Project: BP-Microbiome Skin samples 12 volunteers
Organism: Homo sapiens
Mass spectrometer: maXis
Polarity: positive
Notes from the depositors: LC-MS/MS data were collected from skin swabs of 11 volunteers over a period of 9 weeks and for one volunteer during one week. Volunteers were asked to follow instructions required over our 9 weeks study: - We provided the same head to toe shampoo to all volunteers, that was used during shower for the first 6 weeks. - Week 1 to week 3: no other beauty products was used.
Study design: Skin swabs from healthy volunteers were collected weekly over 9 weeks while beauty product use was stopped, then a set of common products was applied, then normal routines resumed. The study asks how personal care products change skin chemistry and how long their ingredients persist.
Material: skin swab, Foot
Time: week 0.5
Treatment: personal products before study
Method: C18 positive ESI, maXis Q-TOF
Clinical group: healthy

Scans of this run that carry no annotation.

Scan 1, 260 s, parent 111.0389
# abundant [>50%]
100.0356 99.0115 97.0322 95.9796 88.0242 87.0051 83.0494
# less abundant [15-50%]
104.1228 91.0357
# low abundance [<15%]
84.0397

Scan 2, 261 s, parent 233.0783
# abundant [>50%]
233.0753 211.0336 125.0959
# less abundant [15-50%]
223.0223 214.1611 193.2457 187.9625 179.0627 89.0831

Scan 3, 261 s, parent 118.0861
# abundant [>50%]
118.1057 118.0869

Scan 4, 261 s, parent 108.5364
# abundant [>50%]
98.5128
# less abundant [15-50%]
99.1013 98.0178 97.5126 95.5147 90.2426
# low abundance [<15%]
100.2485

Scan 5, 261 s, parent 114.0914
# abundant [>50%]
114.0919
# low abundance [<15%]
114.4891 114.4423

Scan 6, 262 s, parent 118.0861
# abundant [>50%]
118.0856
# less abundant [15-50%]
118.0150 116.9661
# low abundance [<15%]
118.2808

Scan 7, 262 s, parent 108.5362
# abundant [>50%]
98.5090 97.5128
# less abundant [15-50%]
96.0049 95.0160 89.5039 89.4474

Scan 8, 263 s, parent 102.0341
# abundant [>50%]
97.0342 88.0226 84.9626

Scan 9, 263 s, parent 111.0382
# abundant [>50%]
99.0109 97.0275 88.0242
# less abundant [15-50%]
109.0315 108.0188 105.0152 100.0316 79.0143 74.9780
# low abundance [<15%]
100.9583

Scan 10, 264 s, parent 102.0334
# abundant [>50%]
88.0223
# less abundant [15-50%]
97.0260 79.0178

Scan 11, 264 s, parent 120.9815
# abundant [>50%]
111.0376 88.0215 81.9785
# less abundant [15-50%]
99.8825

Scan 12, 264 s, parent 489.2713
# abundant [>50%]
487.1599 474.9677 471.3182 453.2873 452.2831 443.2977 433.2720 418.2675 402.9128 384.2244 379.9189 341.1078 320.1913 317.0616 301.1393 297.0755 293.1686 285.0967 263.1573 261.0588 259.0968 227.1259 207.1385 207.0155 193.1268 191.1428 167.1068 125.0981

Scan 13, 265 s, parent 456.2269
# abundant [>50%]
456.2294 267.1180 246.1414 211.0958
# less abundant [15-50%]
438.2103 437.2870 431.7549 430.2278 421.2083 405.1906 341.1924 333.0856 315.2272 301.2085 268.1243 263.0800 245.1350 239.1276 239.1230 235.8517 235.1409 233.9444 212.1092 195.0628 192.1088 191.1154 171.1035 97.0988

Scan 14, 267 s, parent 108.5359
# abundant [>50%]
98.5110 87.0013 77.9979
# less abundant [15-50%]
98.0157
# low abundance [<15%]
99.2755 97.5145

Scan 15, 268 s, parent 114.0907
# abundant [>50%]
114.0922
# less abundant [15-50%]
82.5374

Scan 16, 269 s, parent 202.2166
# abundant [>50%]
202.2173
# low abundance [<15%]
184.2078 184.1419 181.0152 180.0216 178.9696 165.1390 156.9781 149.8526 149.0555 143.9937 85.9384

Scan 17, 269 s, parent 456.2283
# abundant [>50%]
456.2313 441.2324 379.1212 354.6519 333.6517 299.1659 236.0959 226.1354 197.1674 186.9880 182.0947 139.1158 125.0914
# less abundant [15-50%]
454.3232 421.2897 373.1183 369.0476 347.2003 345.1364 326.1810 309.1715 307.1649 279.1034 268.7496 229.0896 202.1024 195.0739 121.0687

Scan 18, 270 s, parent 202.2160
# abundant [>50%]
202.2161
# less abundant [15-50%]
177.9869 175.0762 162.0952 156.1050 144.0022 131.0028 125.0714
# low abundance [<15%]
191.2142 178.9722 135.0103 125.1447 123.8449

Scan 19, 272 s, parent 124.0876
# abundant [>50%]
111.0376 109.0367 107.0869 106.9985 100.0362 88.9330 86.9902

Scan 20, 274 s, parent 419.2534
# abundant [>50%]
401.2615 401.1990 385.2618 385.2150 385.1445 383.2355 372.2206 361.2453 340.1945 334.6585 314.9062 306.9735 306.1068 279.1069 259.0809 247.0862 231.1524 215.1223 195.1406 190.0616 139.1111 99.0419 80.8861
# less abundant [15-50%]
419.2482 366.2386 319.1963 263.0478 221.1174

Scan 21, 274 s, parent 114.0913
# abundant [>50%]
114.0912
# less abundant [15-50%]
100.5512

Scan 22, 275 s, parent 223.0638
# abundant [>50%]
223.0656
# less abundant [15-50%]
205.1235 182.0089 181.1276 137.0996 118.9411

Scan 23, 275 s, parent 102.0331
# abundant [>50%]
99.5312 88.0220
# less abundant [15-50%]
100.5313 97.5313 90.5247 79.0170
# low abundance [<15%]
98.0040 97.5597 90.3938

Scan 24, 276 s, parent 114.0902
# abundant [>50%]
114.0920
# less abundant [15-50%]
91.5409
# low abundance [<15%]
97.7975 95.0354

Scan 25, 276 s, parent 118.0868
# abundant [>50%]
118.0869
# less abundant [15-50%]
82.0128

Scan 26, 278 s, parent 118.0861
# abundant [>50%]
118.0853
# less abundant [15-50%]
113.9665

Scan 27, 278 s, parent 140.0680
# abundant [>50%]
140.0685 102.9684 82.0254
# less abundant [15-50%]
133.9500 120.9835 118.0236 95.0877

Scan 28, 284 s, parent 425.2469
# abundant [>50%]
425.2473
# less abundant [15-50%]
423.2875 409.2584 398.2538 393.2944 387.0900 349.1961 341.2328 323.1436 304.9288 292.1791 281.1278 269.1800 267.1682 252.1238 243.1769 227.0661 205.1207 203.0589 202.1477 199.0646 197.0977 189.1582 114.8979
# low abundance [<15%]
251.9218

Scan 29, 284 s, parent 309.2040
# abundant [>50%]
248.8987 206.1555 193.1241 136.0449
# less abundant [15-50%]
292.1927 291.0724 262.1393 245.1930 231.0496 225.8754 189.1582 174.1358 165.1212 124.0774 113.1445 95.0838 82.0236
# low abundance [<15%]
114.8382

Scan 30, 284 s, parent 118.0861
# abundant [>50%]
118.0856
# less abundant [15-50%]
100.1092

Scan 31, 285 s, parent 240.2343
# abundant [>50%]
240.2330
# low abundance [<15%]
237.0960 223.9823 223.1173 217.1213 208.1126 184.1717 181.0661 175.1000 163.0789 123.0190 107.0500 87.0515

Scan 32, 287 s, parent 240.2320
# abundant [>50%]
240.2327
# less abundant [15-50%]
211.0828 195.1214 193.8930 179.0735 163.0739 105.0316 90.9561
# low abundance [<15%]
200.1995 145.0659

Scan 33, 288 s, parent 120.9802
# abundant [>50%]
111.0336 103.0545 102.9678 97.0264 84.9614 79.0144
# less abundant [15-50%]
101.8532

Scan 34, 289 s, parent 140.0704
# abundant [>50%]
140.0670
# less abundant [15-50%]
120.9783 118.9824 102.9662 93.0747

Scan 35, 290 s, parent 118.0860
# abundant [>50%]
118.0880
# less abundant [15-50%]
107.5958 96.5960

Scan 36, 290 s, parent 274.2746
# abundant [>50%]
258.2177 256.2728 251.9220 221.2150 159.0799 125.0947

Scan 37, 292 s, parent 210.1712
# abundant [>50%]
138.1287 100.0989
# less abundant [15-50%]
200.1065 195.1211 194.1393 177.0466 175.0973 149.0579 95.0470 82.0621

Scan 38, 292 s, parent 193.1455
# abundant [>50%]
189.1062 176.0983 170.9601 109.0751 84.0780 83.0729 82.0650
# less abundant [15-50%]
171.9809 138.1234 135.1212

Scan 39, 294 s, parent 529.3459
# abundant [>50%]
529.3511
# less abundant [15-50%]
527.2741 527.1156 491.2894 458.0173 414.8717 347.0042 335.1933 327.1944 325.3165 299.1970 267.0512 249.0431 228.1578 224.1251 211.1347 185.1252 177.0599 173.1090 161.0618 159.0122 155.0909 153.1289 146.0972 139.0455 133.1023 131.0689 125.0959

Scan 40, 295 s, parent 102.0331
# abundant [>50%]
97.0258
# less abundant [15-50%]
100.0436 91.0262 88.0224 84.9590

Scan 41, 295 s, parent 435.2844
# abundant [>50%]
435.2893
# less abundant [15-50%]
433.2640 433.2289 417.2773 401.2588 400.8368 392.4789 374.1177 373.1916 366.2234 365.2426 315.0085 303.0780 286.8753 277.1773 245.2273 240.1022 205.1008 199.1096 191.1787 155.0563 139.0526 125.0937 97.1008
# low abundance [<15%]
420.0709 403.7235 374.8601 374.1446

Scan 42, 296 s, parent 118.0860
# abundant [>50%]
118.0870
# low abundance [<15%]
118.1640

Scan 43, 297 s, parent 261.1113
# abundant [>50%]
261.1094 190.1712 95.0509
# less abundant [15-50%]
244.0581 197.1200 169.0863 161.0946 151.1257

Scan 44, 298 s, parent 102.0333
# abundant [>50%]
97.0263 88.0240 79.0196
# less abundant [15-50%]
99.5312

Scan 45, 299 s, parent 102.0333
# abundant [>50%]
99.5304 97.0311 90.5281 88.0230 79.0161
# less abundant [15-50%]
92.3148 81.5202

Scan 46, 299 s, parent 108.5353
# abundant [>50%]
98.5126 98.0099
# less abundant [15-50%]
100.2644 98.5894
# low abundance [<15%]
99.5867

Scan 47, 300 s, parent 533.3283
# abundant [>50%]
453.3282 451.4973 413.1122 388.2605 376.8642 373.2199 367.2589 359.2404 355.2215 350.1962 295.6999 262.1458 255.2236 217.1407 216.9251 213.1180 157.1177 111.0565
# less abundant [15-50%]
531.2864 517.2716 468.2893 382.8620 294.9995 291.1640 267.2039 259.1737 254.0341 197.1452

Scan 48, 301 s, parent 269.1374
# abundant [>50%]
269.1362
# less abundant [15-50%]
221.1145 210.9875 141.0192
# low abundance [<15%]
260.8022 229.0175 203.0023 183.0645 151.0353

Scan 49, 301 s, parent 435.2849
# abundant [>50%]
435.2902 433.2505 433.2103 282.9895 217.1418 161.1199
# less abundant [15-50%]
433.1027 405.8433 399.2622 394.8692 375.2105 337.1726 325.2090 323.0330 307.1930 291.1437 283.1735 275.9673 273.1477 266.1846 251.1275 183.1399 174.2199 154.0948 121.0447 120.9879
# low abundance [<15%]
388.6562 313.7643

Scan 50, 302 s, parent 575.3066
# abundant [>50%]
557.2817 530.2831 444.8352 401.2213 369.1951 355.1726 312.1429 293.2164 227.1276 213.1092 199.0898 175.1131 151.1134 141.0947 125.1137 83.0440
# less abundant [15-50%]
575.3125 573.3123 558.3077 539.3537 521.2816 518.3752 398.2616 398.2299 387.2017 214.1116 125.0647 105.0702

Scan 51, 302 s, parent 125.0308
# abundant [>50%]
125.0336 107.9507
